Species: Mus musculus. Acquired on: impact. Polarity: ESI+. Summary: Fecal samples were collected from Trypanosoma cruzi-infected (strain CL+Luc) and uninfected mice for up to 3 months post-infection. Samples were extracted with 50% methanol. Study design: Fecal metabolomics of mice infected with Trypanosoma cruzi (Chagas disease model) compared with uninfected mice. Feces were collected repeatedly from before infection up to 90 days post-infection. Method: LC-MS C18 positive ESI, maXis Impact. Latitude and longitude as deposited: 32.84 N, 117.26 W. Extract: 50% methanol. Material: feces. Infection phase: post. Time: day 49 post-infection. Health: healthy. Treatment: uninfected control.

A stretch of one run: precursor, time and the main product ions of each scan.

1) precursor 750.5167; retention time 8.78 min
117.095   345; 175.136   282; 233.178   169; 375.198   182; 447.294   168; 747.486   1000; 747.823   988; 748.154   882; 748.485   482; 748.823   223

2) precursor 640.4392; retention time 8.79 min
99.085   517; 117.095   974; 133.087   684; 175.136   1000; 177.115   489; 389.252   551; 447.291   565; 621.420   472; 637.733   633; 638.396   661

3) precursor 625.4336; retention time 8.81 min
117.094   48; 175.136   42; 477.987   41; 540.006   107; 558.016   41; 622.029   1000; 623.029   247

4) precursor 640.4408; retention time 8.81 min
89.064   321; 115.080   385; 117.094   1000; 175.138   658; 389.249   544; 447.293   388; 505.329   300; 637.731   260; 638.077   266; 638.406   304

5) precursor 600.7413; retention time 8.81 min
87.049   676; 89.066   423; 117.095   1000; 133.089   564; 137.111   346; 175.136   693; 389.254   741; 421.204   353; 447.292   741; 597.396   536

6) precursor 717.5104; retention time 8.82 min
117.058   726; 117.094   1000; 175.137   665; 447.261   696; 505.301   817; 563.343   771; 621.387   858; 679.420   667; 714.476   584; 715.473   563

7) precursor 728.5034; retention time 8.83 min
87.048   503; 108.090   977; 117.095   1000; 157.125   569; 175.136   929; 233.178   529; 447.294   590; 505.334   603; 699.474   569; 699.982   451

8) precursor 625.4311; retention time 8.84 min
117.095   55; 175.138   47; 447.293   46; 477.988   52; 540.006   102; 622.029   1000; 623.032   253

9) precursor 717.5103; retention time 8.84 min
117.058   579; 117.095   922; 157.125   535; 175.136   822; 389.217   663; 447.257   941; 505.300   1000; 563.340   737; 621.384   743; 679.426   737

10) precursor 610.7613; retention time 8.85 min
117.094   945; 133.088   934; 175.137   1000; 313.203   850; 389.254   793; 437.237   941; 447.289   679; 498.309   656; 608.383   702; 609.030   593

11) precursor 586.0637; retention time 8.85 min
87.048   623; 115.079   434; 117.094   1000; 133.091   409; 157.123   428; 175.135   906; 299.144   483; 371.244   331; 389.254   480; 447.290   457

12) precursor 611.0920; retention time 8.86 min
87.050   379; 99.086   716; 117.094   1000; 133.091   686; 175.135   716; 233.176   341; 389.257   566; 447.292   726; 505.329   339; 609.343   969

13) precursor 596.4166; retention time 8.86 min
115.080   399; 117.094   1000; 133.088   455; 157.126   428; 175.136   771; 233.179   379; 389.250   587; 393.208   465; 447.294   783; 505.334   647

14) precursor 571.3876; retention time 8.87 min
87.049   864; 115.079   356; 117.094   1000; 133.087   341; 175.137   610; 313.198   314; 389.256   753; 447.293   591; 552.037   402; 569.400   435

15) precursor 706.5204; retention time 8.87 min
87.049   83; 99.085   75; 117.094   74; 175.134   79; 184.077   97; 703.461   1000; 703.794   907; 704.127   586; 704.465   303; 704.797   142

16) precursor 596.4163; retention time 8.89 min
89.063   335; 99.086   423; 115.078   380; 117.095   1000; 175.135   618; 313.199   375; 389.248   517; 447.292   780; 505.333   557; 567.336   526

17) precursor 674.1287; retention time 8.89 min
117.095   182; 133.089   212; 175.135   148; 614.753   142; 670.457   418; 670.956   1000; 671.421   221; 671.462   341; 671.745   144; 671.963   253

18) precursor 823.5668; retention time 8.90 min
99.085   301; 117.095   1000; 157.125   497; 175.134   790; 233.179   458; 389.255   307; 505.332   331; 766.830   429; 767.173   287; 811.514   304

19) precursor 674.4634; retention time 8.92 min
117.095   592; 133.090   362; 157.126   190; 614.743   203; 615.082   191; 670.954   1000; 671.457   759; 671.955   227; 672.417   421; 672.747   336

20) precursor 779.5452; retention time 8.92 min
87.048   343; 99.084   472; 108.090   370; 115.079   472; 117.095   1000; 157.125   582; 175.136   845; 233.178   494; 389.252   290; 447.293   324

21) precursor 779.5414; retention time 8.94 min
99.084   444; 108.090   466; 115.079   441; 117.095   782; 157.105   225; 157.126   409; 175.136   1000; 233.178   463; 447.293   270; 563.382   257

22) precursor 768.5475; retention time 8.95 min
103.043   190; 117.095   232; 433.243   213; 491.281   176; 665.409   210; 723.448   213; 765.519   389; 766.017   235; 766.503   191; 766.832   1000

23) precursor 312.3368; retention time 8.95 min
88.080   1000; 121.031   614; 167.035   394; 282.175   344

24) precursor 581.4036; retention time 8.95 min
87.048   40; 286.130   52; 299.141   1000; 300.143   64

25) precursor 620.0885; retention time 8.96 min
87.050   251; 115.078   277; 117.096   493; 157.124   247; 175.136   422; 389.255   253; 455.986   229; 477.990   439; 540.005   1000; 558.025   241

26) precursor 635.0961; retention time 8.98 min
87.049   461; 89.065   557; 99.086   368; 115.078   462; 117.095   1000; 133.090   927; 175.136   935; 389.251   717; 447.295   538; 563.373   418

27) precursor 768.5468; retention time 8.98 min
87.049   173; 103.042   311; 115.081   177; 117.095   338; 157.127   182; 175.137   277; 723.452   178; 765.509   369; 766.012   271; 766.834   1000

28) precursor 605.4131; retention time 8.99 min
87.048   602; 89.066   443; 117.095   1000; 175.137   456; 233.178   445; 389.251   664; 447.295   722; 563.374   376; 595.338   424; 603.412   589

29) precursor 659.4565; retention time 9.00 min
115.079   346; 117.095   1000; 133.090   267; 157.127   344; 175.136   638; 313.203   264; 389.243   283; 447.298   455; 505.333   392; 657.737   450

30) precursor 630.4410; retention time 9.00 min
99.083   545; 117.095   727; 133.091   547; 175.137   647; 447.290   583; 495.278   542; 627.392   806; 627.738   657; 628.396   760; 628.656   1000

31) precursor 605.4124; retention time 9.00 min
87.048   467; 117.095   1000; 157.127   582; 175.136   807; 233.179   452; 319.142   428; 389.253   447; 447.291   447; 586.394   454; 603.409   551

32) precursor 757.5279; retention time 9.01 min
108.089   340; 117.095   1000; 157.125   495; 175.136   514; 233.176   365; 389.258   333; 447.292   463; 679.428   380; 728.500   483; 737.474   679

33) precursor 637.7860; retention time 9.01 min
117.094   241; 133.089   247; 175.135   196; 389.250   268; 447.291   259; 505.337   278; 634.745   799; 635.079   1000; 635.412   685; 635.745   384

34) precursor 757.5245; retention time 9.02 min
99.084   385; 115.078   458; 117.058   377; 117.095   1000; 157.110   481; 175.136   519; 447.298   438; 563.376   470; 728.499   595; 737.480   404

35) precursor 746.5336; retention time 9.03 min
117.059   109; 117.095   199; 175.136   124; 389.217   133; 447.256   169; 505.298   121; 563.344   121; 621.385   147; 679.426   138; 744.846   1000

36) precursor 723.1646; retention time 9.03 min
87.049   174; 99.084   204; 115.080   223; 117.094   293; 133.090   199; 157.128   189; 175.137   355; 663.778   153; 720.487   179; 721.490   1000

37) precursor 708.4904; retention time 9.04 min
99.085   147; 115.080   109; 117.096   221; 177.116   128; 184.077   158; 653.432   129; 670.460   169; 670.961   185; 706.466   1000; 706.970   828

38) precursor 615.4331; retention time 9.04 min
117.094   623; 133.090   522; 175.135   458; 285.013   590; 355.073   988; 356.074   994; 357.070   1000; 393.211   401; 447.293   383; 567.339   493

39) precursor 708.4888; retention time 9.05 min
117.094   235; 133.090   241; 184.079   148; 393.212   160; 648.766   166; 649.112   224; 670.452   177; 670.958   206; 706.466   972; 706.970   1000

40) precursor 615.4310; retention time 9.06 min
117.095   350; 223.067   564; 285.013   454; 286.010   336; 287.010   231; 355.071   684; 356.072   1000; 357.070   810; 360.032   217; 372.103   251

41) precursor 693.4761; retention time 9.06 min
87.049   551; 99.084   470; 115.079   404; 117.096   941; 133.089   1000; 157.127   428; 175.135   527; 177.117   378; 389.248   378; 690.764   380

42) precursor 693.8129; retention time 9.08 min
99.084   600; 117.095   1000; 133.089   942; 157.125   464; 175.136   483; 447.285   485; 634.093   622; 634.424   765; 639.096   474; 691.440   707

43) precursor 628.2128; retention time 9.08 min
223.066   528; 225.045   266; 285.011   354; 299.064   518; 355.071   1000; 356.072   345; 371.105   200; 624.740   373; 625.071   400; 625.405   385

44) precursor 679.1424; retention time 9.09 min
89.065   490; 115.080   386; 117.095   1000; 133.090   515; 157.127   581; 175.135   407; 619.764   346; 676.090   407; 676.429   728; 677.439   455

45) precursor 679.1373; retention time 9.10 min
87.050   323; 89.064   307; 99.085   303; 117.094   1000; 157.126   281; 175.136   464; 676.089   342; 676.433   411; 676.766   258; 677.439   359

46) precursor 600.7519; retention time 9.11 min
117.097   473; 349.188   445; 389.247   563; 407.231   532; 425.260   442; 447.294   442; 505.337   688; 523.303   450; 581.357   520; 598.401   1000

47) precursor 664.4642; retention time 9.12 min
87.048   708; 115.079   348; 117.095   1000; 133.089   336; 175.137   674; 447.294   521; 609.754   351; 661.423   439; 661.746   567; 662.420   340

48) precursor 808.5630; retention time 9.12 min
87.048   497; 108.089   440; 115.079   651; 117.094   1000; 157.126   439; 175.135   769; 186.128   509; 607.366   397; 621.418   353; 757.165   529

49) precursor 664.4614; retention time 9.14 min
87.049   339; 115.079   364; 117.095   1000; 133.091   362; 157.127   435; 175.138   511; 447.298   311; 609.418   393; 661.414   485; 661.754   431

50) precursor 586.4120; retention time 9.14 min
87.050   106; 89.065   107; 117.095   214; 175.138   117; 299.141   302; 301.158   1000; 302.161   198; 447.291   198; 584.377   133; 584.630   191

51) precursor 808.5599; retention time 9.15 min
103.044   254; 117.096   429; 157.125   271; 175.135   334; 233.178   470; 447.300   270; 756.831   1000; 757.165   705; 757.498   761; 757.830   545

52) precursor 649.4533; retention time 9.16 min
87.048   509; 99.085   401; 115.081   423; 117.094   1000; 133.088   669; 157.126   425; 175.136   641; 447.258   472; 447.292   519; 647.070   423

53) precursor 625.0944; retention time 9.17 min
355.074   59; 477.991   41; 540.006   85; 622.030   1000; 623.031   152

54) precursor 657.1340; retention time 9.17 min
117.094   267; 175.136   199; 447.293   167; 653.923   252; 654.089   870; 654.171   214; 654.423   1000; 654.759   695; 655.092   242; 655.429   166

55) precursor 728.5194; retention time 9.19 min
117.095   982; 133.090   526; 157.126   606; 175.136   1000; 233.177   592; 389.252   495; 447.292   941; 505.332   644; 563.376   582; 621.419   522

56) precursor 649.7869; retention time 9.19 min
87.048   501; 89.064   591; 99.084   852; 117.094   804; 133.089   834; 157.126   596; 175.136   1000; 389.251   540; 505.330   584; 646.744   594

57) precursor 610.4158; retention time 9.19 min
87.049   666; 117.094   842; 175.136   1000; 285.011   673; 355.067   677; 356.074   687; 389.250   709; 447.297   775; 505.335   568; 591.065   533

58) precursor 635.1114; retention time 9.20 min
117.095   749; 157.127   503; 175.137   666; 389.252   488; 631.905   681; 632.062   444; 632.159   653; 632.403   1000; 632.660   670; 633.154   822

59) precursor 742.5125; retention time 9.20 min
99.086   439; 117.095   883; 133.089   458; 175.137   523; 233.177   432; 438.295   571; 447.294   1000; 688.117   530; 688.448   411; 688.779   498

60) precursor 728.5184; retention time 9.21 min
108.090   453; 115.078   439; 117.094   1000; 133.089   567; 175.136   899; 233.178   493; 447.295   656; 505.336   598; 563.376   478; 726.795   564

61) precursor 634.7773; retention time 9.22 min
117.095   605; 175.137   416; 393.210   347; 567.330   316; 631.912   521; 632.067   378; 632.157   952; 632.410   1000; 632.660   419; 633.156   428

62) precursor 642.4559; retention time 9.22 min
117.094   558; 175.137   303; 233.179   255; 393.210   282; 447.292   459; 505.336   285; 639.414   1000; 639.749   839; 640.079   692; 640.417   274

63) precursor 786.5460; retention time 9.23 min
115.079   284; 117.096   595; 157.126   341; 175.136   486; 389.253   260; 447.297   368; 727.478   1000; 727.811   979; 728.148   746; 728.482   434

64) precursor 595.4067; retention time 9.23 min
87.048   764; 108.087   556; 115.077   871; 117.094   954; 133.089   685; 157.123   579; 175.136   810; 310.310   616; 389.253   829; 447.294   1000

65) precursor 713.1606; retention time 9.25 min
115.078   649; 117.094   1000; 133.089   849; 157.125   565; 175.135   941; 389.253   570; 447.293   655; 505.336   629; 658.758   526; 710.453   503

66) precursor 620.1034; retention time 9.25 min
87.049   290; 99.085   314; 115.079   283; 117.094   742; 133.089   313; 175.135   461; 389.251   419; 505.332   285; 540.006   1000; 558.022   252

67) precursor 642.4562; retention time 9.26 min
117.095   718; 175.136   365; 233.178   343; 389.253   416; 447.293   496; 563.378   336; 639.413   628; 639.749   1000; 640.082   705; 640.423   449

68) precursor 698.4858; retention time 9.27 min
87.048   417; 99.085   476; 117.095   698; 133.089   635; 157.125   466; 175.136   432; 695.772   419; 695.972   925; 696.219   1000; 696.465   774

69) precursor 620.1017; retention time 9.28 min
87.049   354; 117.094   412; 175.136   313; 389.253   307; 447.295   309; 477.992   487; 505.337   236; 540.004   1000; 558.018   302; 617.396   211

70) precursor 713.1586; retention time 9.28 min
89.064   454; 99.084   821; 115.079   812; 117.095   1000; 133.089   438; 175.136   1000; 447.290   775; 505.331   721; 563.373   533; 711.459   490

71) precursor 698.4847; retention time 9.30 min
99.083   490; 115.079   386; 117.095   845; 133.090   423; 175.136   454; 695.454   485; 695.976   655; 696.215   813; 696.471   1000; 696.725   538

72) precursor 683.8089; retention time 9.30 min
87.049   542; 89.065   675; 99.085   681; 115.081   527; 117.095   754; 133.089   712; 157.127   431; 680.767   770; 681.099   1000; 681.442   951

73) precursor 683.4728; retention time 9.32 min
87.049   521; 99.084   491; 115.080   543; 117.095   938; 133.090   634; 175.136   1000; 629.099   565; 679.939   475; 681.101   595; 681.443   533

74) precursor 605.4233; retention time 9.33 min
117.094   1000; 157.126   506; 175.137   550; 305.158   442; 389.252   735; 421.243   474; 447.293   819; 461.295   462; 505.337   704; 603.409   538

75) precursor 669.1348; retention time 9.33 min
89.064   409; 99.085   459; 115.079   481; 117.094   1000; 157.127   467; 175.136   665; 447.293   396; 666.086   604; 666.432   495; 666.762   444

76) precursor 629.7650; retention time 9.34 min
117.095   718; 175.136   971; 355.074   821; 389.244   605; 447.294   1000; 505.333   555; 563.374   608; 610.079   608; 626.427   595; 626.927   768

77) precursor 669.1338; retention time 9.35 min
87.049   708; 99.085   768; 115.079   813; 117.094   1000; 133.091   560; 175.136   953; 233.176   529; 666.083   518; 666.419   532; 667.434   515

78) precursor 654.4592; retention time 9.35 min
87.048   371; 99.084   357; 115.080   373; 117.094   504; 133.090   395; 175.136   579; 405.248   426; 447.291   400; 651.409   1000; 651.748   838

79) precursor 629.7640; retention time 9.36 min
87.048   319; 108.090   408; 117.094   1000; 133.089   303; 175.135   539; 233.178   317; 355.075   360; 389.250   503; 447.297   469; 505.337   309

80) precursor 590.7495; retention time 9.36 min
87.048   439; 117.095   960; 175.133   345; 233.175   339; 389.249   428; 447.296   488; 505.336   479; 563.371   381; 587.878   348; 588.133   1000

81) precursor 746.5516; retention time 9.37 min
117.095   389; 175.136   300; 313.199   163; 389.253   381; 447.295   348; 505.336   362; 563.377   313; 621.417   233; 679.463   248; 744.847   1000

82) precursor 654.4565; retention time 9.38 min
89.064   398; 108.091   332; 115.079   384; 117.094   1000; 133.090   373; 157.127   403; 175.135   513; 447.293   421; 509.291   360; 651.421   506

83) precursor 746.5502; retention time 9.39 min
117.095   369; 175.136   236; 389.253   307; 447.296   346; 505.338   253; 563.378   274; 621.419   229; 679.461   210; 737.498   158; 744.848   1000

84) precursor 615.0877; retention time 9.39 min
99.084   369; 115.078   633; 117.095   1000; 133.089   355; 157.125   398; 175.137   446; 233.176   442; 409.274   332; 505.333   583; 613.399   392

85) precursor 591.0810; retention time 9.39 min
87.049   517; 117.095   725; 175.136   480; 313.202   504; 331.213   717; 389.252   894; 447.290   551; 453.272   565; 588.122   1000; 588.387   517

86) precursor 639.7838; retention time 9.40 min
87.049   665; 99.085   477; 115.080   545; 117.095   930; 133.090   480; 157.127   527; 175.136   552; 637.429   1000; 637.680   999; 637.929   555

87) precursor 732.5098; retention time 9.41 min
87.049   437; 99.085   435; 108.089   589; 115.078   474; 117.094   1000; 133.089   417; 157.126   589; 175.136   996; 233.177   469; 729.494   427

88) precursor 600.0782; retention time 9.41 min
99.085   648; 108.091   435; 117.094   1000; 133.090   396; 157.127   621; 233.180   443; 389.253   615; 447.298   643; 505.332   493; 580.736   391

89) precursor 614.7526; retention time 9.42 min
99.085   347; 115.077   340; 117.095   1000; 133.089   601; 175.137   448; 233.178   251; 355.069   239; 389.247   380; 447.294   352; 611.416   281

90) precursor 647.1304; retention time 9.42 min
117.095   503; 133.090   396; 175.137   358; 389.250   512; 447.289   468; 505.334   324; 644.087   780; 644.421   1000; 644.754   654; 645.092   454

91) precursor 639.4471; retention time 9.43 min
87.048   438; 117.095   950; 157.124   505; 175.136   558; 389.250   464; 635.913   709; 636.161   483; 637.431   680; 637.681   1000; 637.934   498

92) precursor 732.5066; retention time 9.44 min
99.085   419; 108.090   766; 115.078   589; 117.095   847; 133.091   503; 175.136   1000; 678.111   418; 678.439   485; 728.997   572; 729.485   642

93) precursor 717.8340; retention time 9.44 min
87.049   651; 89.064   528; 99.085   535; 115.079   668; 117.095   675; 133.090   1000; 175.135   747; 663.436   553; 663.773   563; 714.794   629

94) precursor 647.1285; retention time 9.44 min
117.095   474; 133.090   403; 175.136   496; 349.185   364; 389.248   441; 447.295   737; 505.329   479; 644.085   1000; 644.421   967; 644.756   808

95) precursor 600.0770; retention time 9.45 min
87.048   556; 108.091   362; 115.080   577; 117.097   1000; 157.128   392; 175.134   429; 405.248   380; 447.293   471; 448.302   346; 580.729   398

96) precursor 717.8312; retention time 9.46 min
87.049   777; 99.083   522; 115.080   682; 117.095   855; 133.090   643; 175.137   1000; 177.119   538; 447.293   484; 663.440   608; 715.124   545

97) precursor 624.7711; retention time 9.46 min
117.095   73; 157.127   42; 175.135   43; 363.204   42; 389.255   49; 447.293   52; 540.007   121; 621.418   45; 622.030   1000; 623.033   173

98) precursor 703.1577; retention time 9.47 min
87.048   803; 99.085   589; 117.095   1000; 133.091   807; 157.125   765; 175.137   950; 177.118   529; 184.077   755; 700.114   495; 700.448   706

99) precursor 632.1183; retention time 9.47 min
99.084   325; 117.094   450; 133.090   350; 175.136   537; 389.255   429; 447.294   474; 454.288   380; 629.411   777; 629.745   1000; 630.082   701

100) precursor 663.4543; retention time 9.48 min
115.079   604; 117.095   898; 175.136   887; 389.252   800; 447.290   633; 505.336   634; 639.424   1000; 639.759   648; 659.941   819; 660.189   806

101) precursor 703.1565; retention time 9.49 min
99.085   530; 117.095   1000; 133.091   545; 157.126   574; 175.135   939; 184.076   657; 233.177   627; 648.767   670; 700.111   549; 700.450   568

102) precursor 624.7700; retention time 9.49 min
117.095   59; 175.136   45; 389.253   43; 447.293   51; 477.991   43; 540.010   86; 558.020   49; 621.418   49; 622.030   1000; 623.033   172

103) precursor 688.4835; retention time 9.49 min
99.085   351; 115.078   321; 117.094   606; 133.090   366; 175.137   497; 684.969   591; 685.214   805; 685.453   1000; 685.717   508; 685.766   503

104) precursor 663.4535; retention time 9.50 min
99.086   522; 115.078   503; 117.094   1000; 175.137   718; 389.254   450; 505.332   447; 639.422   537; 639.765   457; 659.944   744; 661.438   523

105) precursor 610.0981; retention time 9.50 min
87.049   598; 108.090   569; 115.079   535; 117.095   1000; 175.136   601; 377.216   624; 389.252   769; 447.294   819; 493.301   478; 505.336   574

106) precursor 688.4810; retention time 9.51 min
87.047   460; 115.080   395; 117.095   590; 133.090   393; 175.137   563; 684.964   641; 685.213   667; 685.460   1000; 685.719   485; 685.967   388

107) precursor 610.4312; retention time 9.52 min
99.085   691; 117.094   998; 157.125   853; 175.136   994; 389.253   1000; 435.255   562; 447.294   907; 493.299   663; 505.337   628; 563.381   564

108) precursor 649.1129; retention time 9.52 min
117.095   1000; 157.108   538; 175.133   567; 233.176   464; 447.289   970; 505.328   925; 621.418   579; 624.750   655; 625.083   563; 647.426   534

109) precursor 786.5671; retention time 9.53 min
117.095   996; 157.126   675; 175.136   1000; 447.295   783; 505.335   716; 563.375   666; 621.419   526; 732.150   614; 732.481   759; 766.173   581

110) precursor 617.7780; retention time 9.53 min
108.090   472; 115.080   547; 117.095   692; 175.135   529; 389.251   654; 447.296   665; 540.003   636; 614.733   937; 615.071   1000; 615.400   739

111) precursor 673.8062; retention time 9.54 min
87.049   347; 117.095   595; 133.090   409; 157.126   364; 175.135   487; 670.766   281; 671.099   277; 671.433   271; 671.940   657; 672.188   1000

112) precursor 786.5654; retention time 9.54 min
117.095   800; 175.138   613; 389.253   921; 447.292   764; 505.339   928; 563.378   1000; 621.417   776; 679.465   754; 766.505   724; 766.841   605

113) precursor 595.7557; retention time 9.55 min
87.049   520; 99.084   552; 108.091   614; 115.080   565; 117.096   1000; 157.126   635; 175.135   711; 389.253   804; 505.333   662; 563.382   443

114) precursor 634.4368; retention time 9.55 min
115.080   561; 117.096   1000; 175.137   534; 186.125   508; 313.200   446; 389.250   490; 447.296   769; 505.334   591; 610.076   572; 610.408   494

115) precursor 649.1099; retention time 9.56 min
87.048   371; 99.085   454; 117.095   1000; 133.090   468; 175.136   704; 233.176   399; 389.250   486; 447.287   417; 505.332   407; 647.439   419

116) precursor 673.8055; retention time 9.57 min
115.080   527; 117.095   1000; 133.090   536; 157.125   718; 175.138   634; 233.177   428; 389.247   483; 447.288   480; 671.940   480; 672.187   467

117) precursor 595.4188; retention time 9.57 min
117.095   1000; 142.942   453; 175.135   640; 233.176   457; 331.213   749; 389.251   785; 391.234   501; 447.295   583; 505.337   861; 563.377   703

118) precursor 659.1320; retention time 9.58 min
87.049   471; 99.084   322; 117.095   1000; 133.090   634; 157.124   443; 175.136   640; 313.202   285; 447.287   292; 639.407   318; 656.420   322
